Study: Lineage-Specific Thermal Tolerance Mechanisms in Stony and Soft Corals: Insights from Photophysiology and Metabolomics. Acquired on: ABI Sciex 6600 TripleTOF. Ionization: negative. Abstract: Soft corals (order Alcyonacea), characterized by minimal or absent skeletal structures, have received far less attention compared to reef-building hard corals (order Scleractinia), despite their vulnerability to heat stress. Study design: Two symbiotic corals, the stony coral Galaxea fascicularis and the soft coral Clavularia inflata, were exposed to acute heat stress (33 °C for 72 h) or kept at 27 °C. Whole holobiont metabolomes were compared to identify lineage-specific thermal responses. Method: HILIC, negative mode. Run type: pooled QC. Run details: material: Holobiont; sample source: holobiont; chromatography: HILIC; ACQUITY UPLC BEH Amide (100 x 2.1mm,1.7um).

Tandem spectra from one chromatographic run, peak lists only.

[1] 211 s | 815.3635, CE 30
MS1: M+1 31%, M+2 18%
mz:141.0170, I:9
mz:275.1982, I:10
mz:357.2025, I:4
mz:397.1265, I:14
mz:437.1279, I:3
mz:673.3247, I:2
mz:673.3414, I:6
mz:673.3557, I:14
mz:695.3126, I:100
mz:755.3269, I:17

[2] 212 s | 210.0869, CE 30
mz:61.9873, I:100

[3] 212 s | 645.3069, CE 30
mz:247.1593, I:11
mz:247.1769, I:11
mz:397.1287, I:100

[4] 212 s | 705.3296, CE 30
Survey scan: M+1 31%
mz:397.1371, I:100
mz:415.1427, I:15
mz:645.3077, I:23

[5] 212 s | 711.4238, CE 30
mz:61.9894, I:5
mz:235.0812, I:6
mz:253.2126, I:8
mz:397.1297, I:100
mz:397.1782, I:4
mz:399.1509, I:2
mz:415.1388, I:23
mz:651.3264, I:5
mz:651.3497, I:27
mz:651.3689, I:6
mz:651.4115, I:6

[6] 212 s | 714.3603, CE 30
mz:61.9892, I:54
mz:397.1249, I:100
mz:398.1184, I:14
mz:415.1513, I:29
mz:654.3600, I:28
mz:654.4020, I:37

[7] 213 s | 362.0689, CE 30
mz:61.9893, I:4
mz:99.0074, I:24
mz:111.0054, I:19
mz:112.9869, I:24
mz:142.9998, I:21
mz:174.0159, I:100
mz:216.9847, I:20
mz:218.0030, I:20
mz:219.0027, I:20

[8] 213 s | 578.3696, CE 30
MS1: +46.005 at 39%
mz:504.3425, I:100
mz:519.3564, I:69
mz:534.3937, I:62

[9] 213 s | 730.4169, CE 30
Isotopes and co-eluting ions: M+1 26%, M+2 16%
mz:413.2380, I:2
mz:670.3000, I:15
mz:700.3959, I:11
mz:700.4341, I:2
mz:730.4244, I:100

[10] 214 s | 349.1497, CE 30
mz:41.9985, I:7
mz:127.0887, I:23
mz:128.0704, I:13
mz:171.0761, I:56
mz:172.9740, I:3
mz:180.1093, I:2
mz:224.1044, I:100
mz:224.1348, I:2
mz:248.9764, I:14
mz:248.9905, I:4
mz:312.9269, I:2

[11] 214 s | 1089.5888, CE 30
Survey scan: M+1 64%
mz:1089.5856, I:100
mz:1089.6798, I:5

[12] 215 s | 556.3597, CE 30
mz:61.9906, I:6
mz:482.3217, I:100
